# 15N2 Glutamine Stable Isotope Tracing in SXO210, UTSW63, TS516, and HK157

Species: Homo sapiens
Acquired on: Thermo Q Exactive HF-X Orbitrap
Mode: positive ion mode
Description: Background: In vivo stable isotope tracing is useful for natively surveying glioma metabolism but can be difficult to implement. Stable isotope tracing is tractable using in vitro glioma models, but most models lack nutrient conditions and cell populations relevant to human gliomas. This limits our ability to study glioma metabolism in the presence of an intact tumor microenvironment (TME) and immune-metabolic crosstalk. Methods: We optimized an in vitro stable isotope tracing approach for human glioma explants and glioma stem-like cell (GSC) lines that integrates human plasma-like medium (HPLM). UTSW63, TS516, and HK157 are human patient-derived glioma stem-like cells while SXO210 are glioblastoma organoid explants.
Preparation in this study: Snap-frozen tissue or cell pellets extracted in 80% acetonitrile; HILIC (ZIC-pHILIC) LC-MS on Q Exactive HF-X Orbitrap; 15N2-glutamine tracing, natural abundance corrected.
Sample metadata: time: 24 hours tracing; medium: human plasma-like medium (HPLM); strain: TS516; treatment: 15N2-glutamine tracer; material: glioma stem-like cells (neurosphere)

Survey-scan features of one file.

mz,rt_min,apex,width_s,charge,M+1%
360.995,9.20,5.5e4,6,-,-
488.969,9.20,4.2e4,10,-,-
119.118,9.20,4.2e4,12,-,-
560.891,9.20,4.1e4,9,-,-
322.972,9.20,3.8e4,7,-,-
193.133,9.20,3.7e4,21,-,-
204.097,9.20,3.6e4,22,-,-
414.812,9.20,3.4e4,13,-,-
242.641,9.21,3.3e5,15,-,-
91.054,9.21,2.0e5,12,-,-
424.958,9.21,9.0e4,10,-,-
180.086,9.21,8.8e4,15,-,-
248.058,9.21,8.2e4,36,-,-
103.086,9.21,7.5e4,88,-,-
145.049,9.21,3.0e4,9,-,-
300.890,9.23,8.2e4,22,-,-
316.864,9.23,7.6e4,20,-,-
269.098,9.23,4.7e4,46,-,-
213.159,9.23,3.6e4,43,-,-
196.877,9.25,1.0e5,20,-,-
352.116,9.25,6.5e4,11,-,-
351.040,9.25,5.7e4,9,-,-
484.275,9.25,4.6e4,18,-,-
315.093,9.25,3.5e4,7,-,-
326.887,9.25,3.4e4,14,-,-
429.020,9.25,3.1e4,11,-,-
353.113,9.27,4.7e4,6,-,-
90.074,9.27,4.2e4,11,-,-
243.026,9.27,4.1e4,11,-,-
160.920,9.27,4.0e4,15,-,-
376.114,9.27,3.6e4,9,-,-
158.922,9.29,4.9e5,27,-,-
349.006,9.29,1.3e5,13,-,-
305.016,9.29,1.2e5,12,-,-
243.143,9.29,8.4e4,8,-,-
326.998,9.29,5.2e4,9,-,-
459.114,9.29,2.9e4,12,-,-
180.903,9.31,2.3e5,18,-,-
437.131,9.31,9.2e4,11,-,-
420.838,9.31,4.5e4,20,-,-
338.846,9.31,4.1e4,19,-,-
404.864,9.31,4.0e4,12,-,-
280.934,9.31,3.7e4,19,-,-
315.068,9.31,3.6e4,6,-,-
91.054,9.33,2.0e5,8,-,-
164.929,9.33,2.0e5,18,-,-
138.029,9.33,1.1e5,11,-,-
313.028,9.33,5.2e4,11,-,-
85.041,9.33,3.5e4,14,-,-
202.885,9.33,3.3e4,20,-,-
156.040,9.35,5.0e4,20,-,-
118.088,9.35,3.1e4,11,-,-
409.952,9.35,3.0e4,13,-,-
185.990,9.35,2.9e4,14,-,-
427.093,9.37,4.2e5,9,-,-
428.090,9.37,1.3e5,11,-,-
220.924,9.37,1.2e5,18,-,-
273.036,9.37,6.0e4,11,-,-
471.057,9.37,3.6e4,8,-,-
290.145,9.37,2.8e4,16,-,-
171.149,9.39,4.4e5,14,-,-
236.898,9.39,7.9e4,42,-,-
465.049,9.39,7.4e4,12,-,-
450.071,9.39,6.8e4,6,-,-
258.880,9.39,3.9e4,19,-,-
298.051,9.39,3.6e4,8,-,-
466.046,9.39,3.3e4,12,-,-
449.075,9.41,1.4e5,11,-,-
204.051,9.41,7.6e4,13,-,-
273.973,9.41,4.4e4,11,-,-
246.921,9.41,4.3e4,18,-,-
232.059,9.41,4.2e4,11,-,-
242.906,9.41,3.4e4,13,-,-
253.044,9.43,4.4e5,13,1,7
269.017,9.43,3.8e5,14,1,9
187.024,9.43,3.9e4,15,-,-
136.061,9.45,1.5e5,5,-,-
275.025,9.45,1.4e5,13,-,-
290.999,9.45,1.2e5,9,-,-
236.017,9.45,1.0e5,9,-,-
198.027,9.47,1.8e5,7,-,-
251.991,9.47,9.3e4,13,-,-
220.009,9.49,5.2e4,6,-,-
232.922,9.49,3.8e4,7,-,-
210.940,9.49,3.0e4,7,-,-
315.067,9.49,3.0e4,12,-,-
178.992,9.51,4.0e5,7,-,-
194.966,9.51,2.0e5,8,-,-
200.974,9.51,9.9e4,8,-,-
616.253,9.51,7.1e4,11,-,-
314.924,9.51,3.7e4,7,-,-
216.948,9.53,8.2e4,8,-,-
158.153,9.53,4.7e4,27,-,-
298.950,9.53,3.0e4,6,-,-
301.042,9.55,3.1e5,15,1,12
309.093,9.55,6.1e4,10,-,-
649.977,9.55,4.1e4,14,-,-
85.041,9.55,4.0e4,8,-,-
664.952,9.55,3.9e4,9,-,-
197.052,9.55,3.7e4,18,-,-
122.088,9.55,3.2e4,48,-,-
346.045,9.57,1.3e5,26,-,-
235.092,9.57,6.3e4,12,-,-
310.085,9.57,5.6e4,10,-,-
642.971,9.57,3.6e4,13,-,-
386.046,9.58,5.5e5,11,-,-
331.053,9.58,5.3e5,8,1,7
426.989,9.58,4.6e5,11,-,-
153.053,9.58,4.6e5,8,-,-
387.042,9.58,3.2e5,11,1,9
407.001,9.58,2.6e5,9,1,8
402.019,9.58,2.4e5,11,-,-
422.034,9.58,1.5e5,9,-,-
442.963,9.58,1.4e5,12,-,-
605.015,9.58,1.2e5,11,1,42
424.001,9.58,8.8e4,11,-,-
423.031,9.58,7.4e4,11,-,-
98.984,9.58,6.3e4,11,-,-
757.087,9.58,6.1e4,10,1,60
634.003,9.58,5.5e4,9,1,31
574.243,9.58,4.1e4,10,-,-
732.551,9.58,3.9e4,15,-,-
810.007,9.58,3.7e4,7,-,-
424.028,9.58,3.6e4,7,-,-
809.008,9.58,3.0e4,6,-,-
589.041,9.60,2.8e5,12,1,42
611.023,9.60,2.5e5,11,1,43
427.986,9.60,1.9e5,9,-,-
91.054,9.60,1.7e5,7,-,-
626.997,9.60,1.6e5,11,1,53
584.086,9.60,1.5e5,9,1,50
403.016,9.60,1.1e5,11,-,-
409.024,9.60,1.0e5,9,-,-
648.979,9.60,9.3e4,12,-,-
428.983,9.60,8.0e4,12,-,-
443.960,9.60,7.2e4,9,-,-
633.005,9.60,7.1e4,13,-,-
117.102,9.60,6.6e4,27,-,-
303.046,9.60,6.4e4,11,-,-
347.043,9.60,4.7e4,25,1,31
444.958,9.60,3.9e4,7,-,-
366.058,9.60,3.1e4,11,-,-
408.027,9.62,1.4e5,11,-,-
261.036,9.62,8.6e4,12,-,-
283.018,9.62,7.6e4,13,-,-
424.998,9.62,5.9e4,11,-,-
85.041,9.62,4.1e4,6,-,-
421.172,9.62,3.8e4,36,-,-
314.974,9.62,3.7e4,12,-,-
538.080,9.62,3.3e4,8,-,-
298.992,9.62,3.1e4,12,-,-
152.070,9.62,3.1e4,11,-,-
341.017,9.62,3.0e4,28,-,-
146.980,9.62,2.9e4,20,-,-
127.039,9.62,2.8e4,12,-,-
122.083,9.64,1.0e5,21,-,-
122.056,9.64,7.4e4,68,-,-
140.012,9.64,3.4e4,7,-,-
445.983,9.64,2.9e4,7,-,-
207.005,9.64,2.9e4,8,-,-
134.117,9.66,5.5e4,32,-,-
171.149,9.68,4.5e5,16,-,-
375.222,9.70,3.9e5,13,1,17
91.054,9.70,1.9e5,16,-,-
188.115,9.70,9.2e4,12,-,-
122.107,9.72,5.3e4,8,-,-
393.977,9.72,3.3e4,9,-,-
278.099,9.74,6.3e4,9,-,-
277.102,9.76,7.6e4,9,-,-
242.906,9.76,3.1e4,22,-,-
90.093,9.78,4.7e4,15,-,-
352.053,9.78,3.3e4,28,-,-
214.983,9.78,3.0e4,7,-,-
85.041,9.80,3.4e4,12,-,-
405.198,9.82,3.5e4,20,-,-
382.875,9.82,3.4e4,44,-,-
260.906,9.82,3.3e4,40,-,-
544.233,9.84,7.5e4,14,1,30
105.042,9.84,3.4e4,39,-,-
72.081,9.86,1.7e5,27,-,-
304.999,9.86,3.2e4,12,-,-
72.081,9.88,7.9e4,22,-,-
90.093,9.88,3.9e4,11,-,-
252.048,9.88,3.2e4,35,-,-
184.919,9.90,4.2e4,15,-,-
170.128,9.92,1.7e5,33,-,-
658.118,9.92,5.6e4,12,1,32
98.919,9.92,3.9e4,47,-,-
611.974,9.92,3.0e4,8,-,-
696.074,9.92,3.0e4,11,-,-
137.059,9.92,2.8e4,11,-,-
209.012,9.92,2.8e4,14,-,-
529.983,9.94,3.0e5,14,1,25
636.137,9.94,1.8e5,9,1,35
149.070,9.94,1.4e5,12,-,-
189.073,9.94,1.1e5,36,-,-
652.110,9.94,7.9e4,7,1,63
340.079,9.94,6.8e4,8,-,-
616.149,9.94,5.6e4,11,-,-
147.076,9.94,5.6e4,12,-,-
307.082,9.94,5.3e4,8,2,54
403.130,9.94,5.1e4,14,-,-
130.061,9.94,4.4e4,25,-,-
90.107,9.94,3.6e4,18,-,-
680.102,9.94,3.0e4,12,-,-
633.956,9.94,2.9e4,12,-,-
508.998,9.96,4.9e5,13,1,12
184.073,9.96,2.9e5,13,-,-
131.047,9.96,1.3e5,7,-,-
248.034,9.96,8.7e4,33,-,-
657.120,9.96,6.9e4,11,-,-
148.073,9.96,6.9e4,8,-,-
199.038,9.96,6.3e4,16,-,-
122.057,9.96,4.5e4,9,-,-
484.115,9.96,4.5e4,9,-,-
673.094,9.96,4.4e4,8,-,-
198.088,9.96,4.1e4,9,-,-
679.102,9.96,3.8e4,13,-,-
573.933,9.96,3.7e4,16,-,-
160.060,9.96,3.4e4,9,-,-
228.231,9.96,2.9e4,60,-,-
509.993,9.96,2.8e4,9,-,-
635.139,9.98,2.3e5,11,-,-
545.957,9.98,1.2e5,14,-,-
148.060,9.98,9.8e4,8,-,-
567.940,9.98,9.7e4,12,-,-
651.112,9.98,9.0e4,11,-,-
85.041,9.98,5.9e4,7,-,-
589.921,9.98,5.2e4,12,-,-
674.092,9.98,4.1e4,9,-,-
573.947,9.98,3.9e4,9,-,-
586.974,9.98,3.8e4,11,-,-
146.925,9.98,3.8e4,45,-,-
309.093,9.98,3.8e4,19,-,-
262.110,9.98,3.7e4,18,-,-
393.946,9.98,3.4e4,31,-,-
695.076,9.98,3.4e4,12,-,-
627.946,9.98,3.3e4,12,-,-
297.081,9.98,3.2e4,26,-,-
567.968,9.98,3.0e4,9,-,-
529.970,10.00,4.6e5,13,-,-
136.061,10.00,2.1e5,42,-,-
615.153,10.00,2.0e5,12,1,17
530.967,10.00,1.7e5,12,1,50
551.952,10.00,1.5e5,15,1,35
181.028,10.00,1.3e5,43,-,-
551.965,10.00,1.1e5,14,1,31
567.926,10.00,6.9e4,14,1,44
589.907,10.00,4.7e4,15,-,-
570.996,10.00,4.6e4,15,-,-
589.949,10.00,3.6e4,8,-,-
744.080,10.02,1.3e5,13,1,39
353.025,10.02,1.2e5,68,-,-
331.053,10.02,8.2e4,9,-,-
293.096,10.02,7.0e4,11,-,-
422.034,10.02,6.3e4,11,-,-
589.007,10.02,4.2e4,14,1,62
571.996,10.02,3.8e4,14,-,-
671.911,10.02,3.3e4,11,-,-
423.031,10.02,2.8e4,11,-,-
405.008,10.04,1.8e5,11,-,-
91.054,10.04,1.5e5,12,-,-
426.989,10.04,1.2e5,9,-,-
97.028,10.04,8.4e4,13,-,-
427.986,10.04,6.3e4,13,-,-
546.954,10.04,4.6e4,15,-,-
442.964,10.04,4.5e4,12,-,-
464.946,10.04,3.9e4,7,-,-
391.910,10.04,3.7e4,16,-,-
281.967,10.04,2.9e4,38,-,-
104.992,10.05,9.8e4,52,-,-
406.004,10.05,8.9e4,11,-,-
448.971,10.05,5.5e4,9,-,-
158.012,10.05,2.9e4,29,-,-
238.037,10.07,1.1e5,8,-,-
407.002,10.07,3.4e4,12,-,-
122.083,10.09,1.2e5,19,-,-
244.932,10.09,4.5e4,45,-,-
351.936,10.09,3.5e4,45,-,-
122.106,10.11,7.4e4,27,-,-
172.975,10.11,5.7e4,11,-,-
176.875,10.11,4.4e4,27,-,-
444.030,10.13,7.1e4,13,-,-
322.909,10.13,5.5e4,19,-,-
335.944,10.13,3.8e4,40,-,-
126.970,10.15,1.2e5,49,-,-
445.026,10.15,7.7e4,8,-,-
338.883,10.15,5.7e4,45,-,-
398.849,10.15,3.6e4,40,-,-
213.159,10.15,2.8e4,12,-,-
140.985,10.17,1.3e5,48,-,-
112.895,10.17,8.0e4,41,-,-
404.023,10.17,5.9e4,12,-,-
160.901,10.19,3.4e5,42,-,-
82.945,10.19,5.1e4,19,-,-
375.007,10.19,4.6e4,44,-,-
203.052,10.19,4.4e4,22,-,-
278.902,10.19,3.9e4,41,-,-
266.865,10.19,3.3e4,18,-,-
375.936,10.21,8.2e4,26,1,22
304.898,10.21,7.0e4,45,-,-
320.872,10.21,6.3e4,44,-,-
405.021,10.21,5.1e4,11,-,-
250.891,10.21,2.8e4,35,-,-
78.955,10.23,2.6e5,53,-,-
452.878,10.23,5.1e4,22,-,-
91.054,10.25,1.7e5,9,-,-
94.929,10.25,1.4e5,49,-,-
267.062,10.25,6.4e4,13,-,-
277.102,10.25,4.2e4,11,-,-
122.083,10.27,9.2e4,19,-,-
390.875,10.27,6.3e4,25,-,-
85.041,10.27,3.7e4,12,-,-
200.893,10.27,3.3e4,36,-,-
96.921,10.29,1.1e5,44,-,-
80.948,10.29,1.1e5,39,-,-
205.154,10.29,8.1e4,16,-,-
122.107,10.29,6.4e4,12,-,-
157.133,10.29,5.2e4,9,-,-
468.853,10.29,4.8e4,45,-,-
289.043,10.29,4.6e4,11,-,-
162.899,10.29,3.9e4,44,-,-
252.048,10.29,3.6e4,28,-,-
314.917,10.29,3.5e4,28,-,-
305.017,10.29,3.5e4,7,-,-
149.070,10.31,2.0e5,6,-,-
136.061,10.31,1.8e5,11,-,-
133.080,10.31,1.1e5,7,-,-
148.073,10.31,8.8e4,5,-,-
136.096,10.31,7.8e4,19,-,-
122.084,10.31,7.2e4,15,-,-
374.902,10.31,7.1e4,33,-,-
162.112,10.31,5.8e4,12,-,-
122.078,10.31,5.4e4,9,-,-
244.190,10.31,3.1e4,11,-,-
424.972,10.31,2.9e4,7,-,-
349.060,10.35,3.7e5,7,1,12
234.076,10.35,3.3e5,42,-,-
365.034,10.35,2.7e5,7,-,-
371.042,10.35,1.1e5,6,-,-
387.017,10.35,1.1e5,7,-,-
350.058,10.35,9.1e4,7,-,-
366.031,10.35,8.2e4,7,-,-
90.074,10.35,4.5e4,35,-,-
200.058,10.35,4.4e4,19,-,-
408.998,10.35,4.3e4,5,-,-
402.990,10.35,3.9e4,6,-,-
144.047,10.35,3.8e4,39,-,-
265.111,10.37,2.0e5,20,1,13
285.068,10.37,1.7e5,9,-,-
301.042,10.37,1.1e5,7,-,-
331.069,10.37,4.9e4,8,-,-
227.060,10.37,3.8e4,7,-,-
172.922,10.37,3.3e4,8,-,-
206.066,10.37,3.2e4,39,-,-
331.053,10.39,3.7e5,5,-,-
631.168,10.39,1.3e5,6,1,56
469.010,10.39,1.1e5,6,-,-
484.983,10.39,9.8e4,7,-,-
224.834,10.39,8.6e4,12,-,-
403.131,10.39,8.1e4,6,-,-
122.106,10.39,6.9e4,13,-,-
508.999,10.39,6.6e4,15,-,-
245.076,10.39,6.0e4,8,-,-
241.081,10.39,4.8e4,7,-,-
264.084,10.39,3.9e4,10,-,-
311.134,10.39,3.2e4,7,-,-
224.908,10.39,3.1e4,41,-,-
447.027,10.41,3.6e5,6,-,-
463.001,10.41,2.8e5,6,-,-
184.073,10.41,2.7e5,13,-,-
91.054,10.41,2.3e5,14,-,-
85.041,10.41,1.5e5,9,-,-
293.087,10.41,1.4e5,7,-,-
134.044,10.41,8.1e4,10,-,-
448.024,10.41,8.1e4,5,-,-
463.997,10.41,7.4e4,6,-,-
88.112,10.41,6.0e4,16,-,-
172.152,10.41,6.0e4,7,-,-
604.932,10.41,6.0e4,5,-,-
269.076,10.41,5.9e4,6,-,-
217.081,10.41,5.6e4,9,-,-
472.975,10.41,4.8e4,12,-,-
383.216,10.41,4.5e4,14,-,-
164.091,10.41,4.4e4,9,-,-
288.083,10.41,3.1e4,9,-,-
208.934,10.41,3.0e4,50,-,-
136.039,10.41,3.0e4,12,-,-
309.087,10.43,3.5e5,12,-,-
210.133,10.43,3.2e5,13,1,8
149.057,10.43,2.9e5,8,-,-
249.071,10.43,2.5e5,8,-,-
102.055,10.43,2.1e5,12,-,-
136.061,10.43,1.9e5,8,-,-
131.046,10.43,1.6e5,7,-,-
582.950,10.43,1.5e5,6,-,-
287.086,10.43,1.3e5,7,-,-
114.055,10.43,1.3e5,10,-,-
566.976,10.43,1.1e5,6,-,-
271.053,10.43,1.0e5,7,-,-
